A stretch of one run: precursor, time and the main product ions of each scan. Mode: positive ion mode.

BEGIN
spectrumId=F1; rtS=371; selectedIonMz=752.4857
mz | norm. int.
--- | ---
89.0597 | 18
133.0854 | 17
228.2032 | 15
551.3036 | 30
749.4506 | 23
749.9515 | 18
752.4861 | 999
END

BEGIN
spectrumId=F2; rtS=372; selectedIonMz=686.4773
mz | norm. int.
--- | ---
89.0594 | 62
133.0854 | 73
177.1120 | 46
227.2004 | 999
228.2038 | 150
686.4787 | 39
END

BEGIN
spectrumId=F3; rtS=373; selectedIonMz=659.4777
mz | norm. int.
--- | ---
89.0593 | 58
133.0854 | 66
227.2005 | 999
228.2038 | 152
641.4481 | 78
659.4772 | 141
END

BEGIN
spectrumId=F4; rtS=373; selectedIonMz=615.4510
mz | norm. int.
--- | ---
89.0594 | 51
133.0858 | 44
227.2006 | 999
228.2041 | 145
597.4219 | 99
598.4248 | 36
615.4516 | 114
END

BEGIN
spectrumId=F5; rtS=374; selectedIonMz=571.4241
mz | norm. int.
--- | ---
89.0597 | 35
133.0858 | 42
227.2006 | 999
228.2039 | 163
553.3945 | 138
554.3980 | 41
571.4246 | 83
END

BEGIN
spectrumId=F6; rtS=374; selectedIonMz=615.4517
mz | norm. int.
--- | ---
89.0595 | 45
133.0856 | 58
227.2007 | 999
228.2040 | 155
597.4224 | 110
598.4282 | 36
615.4515 | 103
END

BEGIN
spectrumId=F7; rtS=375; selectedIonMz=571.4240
mz | norm. int.
--- | ---
89.0596 | 39
133.0859 | 38
227.2004 | 999
228.2038 | 155
553.3937 | 134
554.3990 | 43
571.4241 | 74
END

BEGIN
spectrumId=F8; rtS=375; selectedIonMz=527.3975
mz | norm. int.
--- | ---
89.0594 | 34
133.0850 | 33
227.2001 | 999
228.2038 | 160
509.3690 | 155
510.3703 | 41
527.3974 | 44
END

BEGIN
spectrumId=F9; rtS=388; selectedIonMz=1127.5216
mz | norm. int.
--- | ---
147.1144 | 36
177.1097 | 46
183.1200 | 72
197.1323 | 47
199.1402 | 66
247.1107 | 37
649.3622 | 39
705.4044 | 46
707.3773 | 54
827.4133 | 78
828.4308 | 39
885.4461 | 35
887.4354 | 81
947.4637 | 66
1005.5192 | 49
1007.4264 | 49
1007.4860 | 106
1008.4868 | 108
1009.4335 | 37
1067.5060 | 101
1068.5149 | 72
1123.5450 | 72
1123.5815 | 73
1124.5276 | 90
1124.6002 | 56
1124.7003 | 37
1125.5521 | 437
1127.5208 | 999
END

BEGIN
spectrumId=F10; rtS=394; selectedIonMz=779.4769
mz | norm. int.
--- | ---
133.0851 | 17
159.1196 | 15
183.1210 | 16
225.1701 | 15
227.1995 | 59
228.2015 | 43
229.2048 | 15
240.0826 | 14
242.2833 | 16
243.1375 | 14
259.1924 | 15
285.2119 | 14
325.2737 | 34
440.2843 | 14
441.2593 | 17
483.3097 | 15
541.3143 | 17
603.3508 | 16
645.3436 | 15
673.1538 | 14
721.3631 | 18
723.3967 | 37
761.5098 | 16
775.4947 | 47
776.5150 | 53
776.8376 | 15
777.4976 | 180
779.4772 | 999
END

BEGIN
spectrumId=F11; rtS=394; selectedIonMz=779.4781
mz | norm. int.
--- | ---
89.0587 | 17
133.0871 | 17
159.1176 | 11
177.1238 | 10
199.1339 | 15
227.2004 | 65
228.2056 | 27
229.2077 | 11
265.1581 | 12
275.1956 | 10
315.1800 | 11
325.2766 | 27
331.1799 | 12
465.2920 | 14
603.3637 | 14
688.8559 | 10
723.3975 | 14
724.3719 | 11
733.4640 | 15
757.7652 | 12
775.4829 | 39
775.5224 | 68
776.5145 | 48
776.9276 | 12
777.1793 | 12
777.4139 | 15
777.4899 | 117
779.4778 | 999
END

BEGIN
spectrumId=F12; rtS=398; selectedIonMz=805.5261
mz | norm. int.
--- | ---
117.0699 | 16
121.0602 | 11
124.0802 | 16
133.0890 | 18
135.1166 | 15
177.1135 | 29
181.1302 | 12
190.1171 | 13
199.1425 | 11
226.1703 | 20
243.2107 | 14
309.2586 | 27
325.2684 | 14
326.2784 | 13
501.3416 | 17
507.2782 | 15
569.3428 | 30
622.3911 | 11
631.3497 | 19
689.3841 | 27
730.4176 | 15
749.4216 | 18
751.3835 | 30
801.4989 | 11
801.5803 | 25
802.5742 | 22
803.4927 | 11
805.5285 | 999
END

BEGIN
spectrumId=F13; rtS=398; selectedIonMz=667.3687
mz | norm. int.
--- | ---
133.0856 | 47
175.1491 | 45
177.1116 | 131
199.1366 | 45
227.1997 | 513
228.2034 | 121
255.2310 | 61
283.2566 | 42
307.2614 | 42
308.2658 | 46
325.2743 | 108
326.2757 | 60
425.3084 | 39
427.2798 | 76
487.3035 | 174
488.3140 | 47
547.3256 | 167
548.3194 | 72
549.3363 | 48
605.3677 | 85
607.3509 | 270
608.3514 | 96
663.4532 | 42
664.3713 | 122
664.4340 | 104
664.4848 | 62
665.3920 | 312
667.3660 | 999
END

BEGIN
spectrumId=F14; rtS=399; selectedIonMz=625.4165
mz | norm. int.
--- | ---
227.2005 | 115
245.9360 | 52
247.9330 | 36
269.9377 | 31
287.9468 | 35
393.9700 | 50
475.9922 | 30
477.9869 | 37
540.0065 | 111
558.0169 | 35
622.0296 | 999
623.0312 | 263
END

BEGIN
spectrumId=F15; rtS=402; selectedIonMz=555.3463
mz | norm. int.
--- | ---
227.2000 | 999
228.2044 | 143
255.2316 | 249
256.2347 | 39
257.2261 | 49
509.3742 | 31
552.8536 | 35
553.3304 | 54
553.3638 | 41
555.3452 | 379
END

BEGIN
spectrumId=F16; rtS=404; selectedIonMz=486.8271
mz | norm. int.
--- | ---
89.0593 | 85
95.0850 | 33
133.0854 | 80
177.1120 | 58
211.2050 | 63
255.2318 | 999
256.2342 | 128
413.2539 | 32
414.2620 | 32
485.2750 | 321
END

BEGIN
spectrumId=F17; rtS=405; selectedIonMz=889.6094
mz | norm. int.
--- | ---
89.0593 | 80
133.0846 | 69
177.1101 | 36
255.2317 | 999
256.2345 | 192
257.2361 | 35
889.6089 | 184
END

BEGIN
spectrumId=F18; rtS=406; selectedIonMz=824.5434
mz | norm. int.
--- | ---
255.2310 | 20
256.2350 | 19
257.2384 | 12
595.3315 | 24
820.5963 | 13
824.5433 | 999
END

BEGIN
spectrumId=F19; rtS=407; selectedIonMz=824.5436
mz | norm. int.
--- | ---
255.2312 | 22
256.2353 | 20
595.3322 | 25
820.5905 | 16
821.5928 | 14
824.5436 | 999
END

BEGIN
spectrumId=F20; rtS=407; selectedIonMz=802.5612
mz | norm. int.
--- | ---
89.0596 | 62
133.0856 | 79
177.1119 | 41
255.2318 | 999
256.2350 | 182
387.3101 | 31
802.5637 | 59
END

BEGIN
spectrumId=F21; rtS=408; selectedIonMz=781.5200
mz | norm. int.
--- | ---
779.5142 | 999
781.5207 | 103
END

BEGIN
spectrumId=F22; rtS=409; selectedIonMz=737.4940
mz | norm. int.
--- | ---
735.4877 | 999
737.4941 | 103
END

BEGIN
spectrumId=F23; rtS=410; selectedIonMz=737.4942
mz | norm. int.
--- | ---
735.4877 | 999
737.4932 | 101
END

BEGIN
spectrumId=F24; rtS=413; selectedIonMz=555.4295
mz | norm. int.
--- | ---
255.2318 | 999
256.2350 | 188
537.3995 | 135
538.4059 | 43
555.4293 | 59
END

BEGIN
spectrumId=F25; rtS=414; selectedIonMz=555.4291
mz | norm. int.
--- | ---
133.0857 | 31
255.2316 | 999
256.2348 | 182
537.3997 | 208
538.4032 | 66
555.4291 | 88
END

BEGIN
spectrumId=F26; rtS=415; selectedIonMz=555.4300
mz | norm. int.
--- | ---
89.0589 | 38
133.0858 | 33
255.2318 | 999
256.2350 | 189
537.4006 | 167
538.4012 | 52
555.4288 | 58
END

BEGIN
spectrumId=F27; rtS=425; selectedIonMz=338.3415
mz | norm. int.
--- | ---
84.0876 | 95
85.1013 | 61
100.0773 | 170
111.1168 | 70
117.0689 | 61
121.1054 | 87
128.1082 | 84
156.1313 | 47
172.9476 | 50
198.1967 | 53
206.1291 | 78
244.0227 | 64
254.2443 | 59
286.2619 | 109
295.2483 | 53
338.3441 | 999
END

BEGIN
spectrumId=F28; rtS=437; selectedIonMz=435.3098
mz | norm. int.
--- | ---
89.0588 | 143
90.0629 | 47
98.9832 | 524
99.1189 | 38
107.0688 | 42
109.1023 | 80
111.1109 | 64
118.0596 | 27
133.0834 | 146
141.1588 | 42
163.1454 | 30
173.1133 | 27
175.1398 | 38
177.1125 | 77
180.1823 | 49
185.1340 | 27
213.0079 | 29
233.2331 | 59
255.2328 | 35
267.1661 | 27
275.8020 | 58
284.2638 | 93
285.2733 | 61
376.2823 | 38
377.2690 | 152
399.1642 | 50
433.2995 | 30
435.3119 | 999
END

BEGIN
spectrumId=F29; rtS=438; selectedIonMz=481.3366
mz | norm. int.
--- | ---
87.0439 | 32
89.0592 | 185
124.0791 | 35
133.0854 | 136
177.1120 | 107
199.1262 | 38
283.2633 | 999
284.2660 | 236
285.2709 | 54
479.3373 | 96
END

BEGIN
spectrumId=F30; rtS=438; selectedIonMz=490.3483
mz | norm. int.
--- | ---
83.0835 | 32
89.0594 | 105
133.0864 | 47
166.0903 | 32
171.1365 | 35
177.1094 | 47
188.1020 | 31
239.2386 | 39
283.2626 | 999
284.2661 | 164
488.3012 | 33
END

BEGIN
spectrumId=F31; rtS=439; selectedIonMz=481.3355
mz | norm. int.
--- | ---
87.0439 | 30
89.0599 | 224
124.0809 | 44
131.0709 | 31
133.0856 | 226
155.0973 | 41
177.1115 | 125
221.1378 | 40
239.2354 | 31
283.2621 | 999
284.2661 | 161
END

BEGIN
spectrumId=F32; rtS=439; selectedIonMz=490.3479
mz | norm. int.
--- | ---
89.0588 | 74
133.0840 | 44
166.0894 | 75
177.1114 | 31
239.2331 | 35
283.2632 | 999
284.2666 | 131
377.2111 | 35
488.3027 | 46
END

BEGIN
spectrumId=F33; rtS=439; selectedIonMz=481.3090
mz | norm. int.
--- | ---
87.0435 | 34
89.0595 | 235
133.0856 | 168
177.1111 | 121
221.1415 | 32
239.2343 | 32
283.2628 | 999
284.2652 | 192
481.3072 | 960
END

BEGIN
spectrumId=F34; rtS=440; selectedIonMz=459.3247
mz | norm. int.
--- | ---
89.0587 | 265
133.0847 | 273
134.0885 | 32
155.0996 | 36
175.0935 | 30
177.1108 | 126
239.2343 | 39
283.2631 | 999
284.2659 | 167
285.2708 | 35
END

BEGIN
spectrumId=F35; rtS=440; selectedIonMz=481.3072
mz | norm. int.
--- | ---
85.1000 | 16
87.0434 | 17
89.0593 | 93
133.0844 | 95
177.1116 | 91
188.1014 | 15
199.1690 | 24
221.1350 | 23
239.2360 | 40
283.2628 | 470
284.2660 | 114
479.3348 | 25
481.3075 | 999
END

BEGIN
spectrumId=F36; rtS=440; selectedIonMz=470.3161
mz | norm. int.
--- | ---
83.0827 | 52
89.0590 | 78
133.0853 | 73
144.0757 | 38
166.0906 | 68
188.1036 | 36
239.2366 | 78
283.2098 | 35
283.2618 | 999
284.2651 | 213
470.3170 | 60
END

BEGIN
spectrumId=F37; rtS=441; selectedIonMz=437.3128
mz | norm. int.
--- | ---
89.0599 | 156
95.0852 | 43
98.9837 | 138
133.0868 | 330
155.0970 | 35
177.1133 | 196
191.1896 | 39
197.1206 | 31
222.1396 | 47
239.2369 | 49
283.2635 | 999
284.2672 | 248
285.2798 | 34
END

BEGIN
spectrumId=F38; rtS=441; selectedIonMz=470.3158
mz | norm. int.
--- | ---
89.0596 | 49
109.1013 | 30
133.0867 | 34
166.0911 | 68
177.1072 | 39
210.1167 | 47
232.1293 | 33
239.2372 | 90
283.2636 | 999
284.2668 | 154
467.2980 | 33
470.3164 | 50
END

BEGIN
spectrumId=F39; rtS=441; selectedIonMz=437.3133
mz | norm. int.
--- | ---
87.0430 | 45
89.0599 | 271
95.0846 | 37
98.9853 | 150
131.0698 | 45
133.0853 | 262
177.1116 | 105
239.2380 | 33
283.2625 | 999
284.2663 | 213
285.2707 | 45
377.2705 | 34
END

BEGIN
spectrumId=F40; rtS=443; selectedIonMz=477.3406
mz | norm. int.
--- | ---
98.9829 | 50
133.0850 | 66
143.1088 | 48
149.0222 | 50
157.1212 | 78
175.1317 | 48
177.1193 | 48
188.1000 | 53
215.1681 | 141
227.2037 | 32
252.0511 | 53
255.2327 | 999
256.2359 | 169
273.1649 | 75
276.2111 | 46
283.2625 | 37
288.0630 | 39
307.0967 | 52
435.3587 | 39
458.3159 | 34
475.2995 | 41
END

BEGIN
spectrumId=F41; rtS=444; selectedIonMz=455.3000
mz | norm. int.
--- | ---
81.0692 | 56
121.0951 | 58
124.0788 | 80
137.1360 | 98
143.1046 | 61
172.1673 | 50
175.1458 | 64
199.1674 | 74
201.1572 | 72
203.1793 | 45
205.0621 | 56
221.1876 | 111
225.1839 | 82
231.1449 | 125
262.2586 | 58
271.0594 | 101
283.2577 | 95
297.1987 | 111
360.2730 | 56
373.9183 | 77
374.1255 | 42
377.1855 | 72
396.2186 | 93
435.3360 | 50
452.5118 | 42
455.2981 | 999
END

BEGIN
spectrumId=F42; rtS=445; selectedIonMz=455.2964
mz | norm. int.
--- | ---
85.1028 | 79
87.0452 | 95
133.0853 | 98
179.9549 | 53
201.1701 | 59
215.1209 | 70
222.2388 | 95
227.1993 | 90
252.0847 | 53
255.1641 | 70
283.2638 | 171
288.0677 | 67
371.3174 | 76
376.1146 | 79
379.2904 | 93
395.7386 | 182
452.5106 | 84
453.3134 | 76
455.2986 | 999
END

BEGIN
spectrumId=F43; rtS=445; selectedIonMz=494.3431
mz | norm. int.
--- | ---
81.0696 | 31
87.0425 | 55
89.0595 | 234
111.0733 | 54
124.0847 | 56
131.0718 | 92
133.0856 | 308
146.0932 | 53
168.1159 | 42
177.1086 | 201
221.1324 | 66
255.2356 | 151
256.2296 | 31
266.1758 | 44
283.2607 | 65
284.2611 | 30
309.1953 | 38
309.2780 | 999
310.2821 | 192
460.3005 | 32
END

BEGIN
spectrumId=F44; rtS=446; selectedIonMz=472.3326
mz | norm. int.
--- | ---
87.0496 | 87
89.0600 | 289
95.0824 | 117
127.1147 | 68
133.0870 | 427
149.1308 | 53
151.1507 | 74
165.1243 | 51
165.1728 | 38
171.0179 | 57
175.0920 | 42
177.1099 | 119
179.1766 | 72
212.9489 | 38
228.1875 | 51
239.1122 | 47
247.2418 | 68
267.1730 | 57
283.2315 | 64
289.2846 | 66
297.2351 | 42
309.2374 | 40
309.2777 | 999
310.2967 | 53
311.3040 | 70
349.3021 | 45
355.2507 | 74
469.3105 | 104
END

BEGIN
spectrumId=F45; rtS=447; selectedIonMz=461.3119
mz | norm. int.
--- | ---
83.0843 | 70
89.0594 | 51
95.0869 | 84
97.0981 | 95
123.0414 | 87
133.0851 | 135
135.1157 | 56
177.0786 | 121
207.0395 | 81
209.0105 | 76
220.0620 | 104
221.1436 | 65
237.2217 | 51
255.2306 | 166
283.2653 | 999
284.2668 | 129
309.2841 | 270
310.2783 | 90
327.2022 | 67
339.3009 | 98
352.9904 | 53
362.9791 | 56
END

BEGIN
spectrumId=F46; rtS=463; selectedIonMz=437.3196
mz | norm. int.
--- | ---
98.9836 | 619
116.9929 | 57
155.0635 | 21
261.1756 | 22
435.2993 | 25
437.3241 | 999
END

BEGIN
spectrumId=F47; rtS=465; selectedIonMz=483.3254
mz | norm. int.
--- | ---
79.0656 | 60
86.0585 | 83
97.1010 | 41
117.0999 | 53
133.0869 | 80
133.1048 | 39
141.0923 | 50
179.1788 | 39
179.9808 | 53
190.1646 | 34
199.1257 | 44
218.1356 | 46
297.1125 | 37
304.2068 | 37
309.1881 | 45
322.8987 | 39
339.2999 | 49
368.1905 | 41
383.1931 | 61
426.1999 | 38
428.2660 | 35
430.0519 | 37
445.3322 | 38
480.3373 | 58
480.5504 | 49
481.3501 | 999
481.4346 | 62
483.3276 | 569
END

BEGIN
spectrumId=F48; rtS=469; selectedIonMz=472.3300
mz | norm. int.
--- | ---
80.0544 | 61
82.0715 | 90
95.0489 | 71
101.0953 | 58
109.1024 | 161
117.0865 | 106
133.0863 | 171
155.0178 | 84
171.1366 | 999
172.1478 | 93
175.1246 | 93
177.1161 | 174
191.1788 | 71
199.1722 | 396
207.2161 | 129
208.1697 | 84
219.9753 | 71
227.1998 | 503
228.2052 | 229
311.2008 | 64
311.2685 | 74
327.1869 | 64
359.2726 | 77
398.9225 | 77
407.2925 | 81
469.0752 | 68
469.3550 | 303
470.3114 | 81
END

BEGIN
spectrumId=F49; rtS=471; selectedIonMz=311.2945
mz | norm. int.
--- | ---
83.0857 | 52
104.0324 | 42
111.1175 | 49
144.1364 | 49
167.1390 | 57
173.1373 | 49
273.8868 | 54
291.8900 | 62
311.2910 | 999
END

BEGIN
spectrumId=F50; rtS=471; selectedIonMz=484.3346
mz | norm. int.
--- | ---
85.1027 | 85
95.0835 | 250
115.1112 | 82
133.0863 | 131
134.0876 | 76
142.0708 | 82
159.1144 | 67
171.1409 | 158
173.1528 | 94
205.2022 | 91
214.1588 | 110
227.2023 | 64
253.0912 | 82
255.1432 | 97
290.2079 | 97
303.3018 | 94
311.1670 | 125
311.2953 | 999
312.2533 | 73
312.3004 | 347
314.2730 | 73
333.1909 | 70
353.2251 | 104
377.1689 | 73
408.1676 | 67
409.2914 | 91
437.2533 | 91
481.2743 | 79
END

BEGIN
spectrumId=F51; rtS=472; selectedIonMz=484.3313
mz | norm. int.
--- | ---
80.0537 | 30
81.0670 | 60
95.0851 | 65
109.1001 | 50
133.0851 | 139
137.1268 | 35
161.1325 | 30
166.0914 | 48
177.1138 | 53
188.1066 | 70
210.1149 | 48
228.2297 | 44
267.2666 | 73
311.2936 | 999
312.2962 | 161
313.2994 | 121
463.2437 | 36
481.3489 | 64
END

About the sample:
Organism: Homo sapiens
Mass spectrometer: maXis
Study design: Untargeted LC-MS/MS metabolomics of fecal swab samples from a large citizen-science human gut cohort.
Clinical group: unhealthy (not otherwise specified)
Material: feces
Extract: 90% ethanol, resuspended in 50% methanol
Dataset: AmericanGut3K dataset
Tags: Fecal
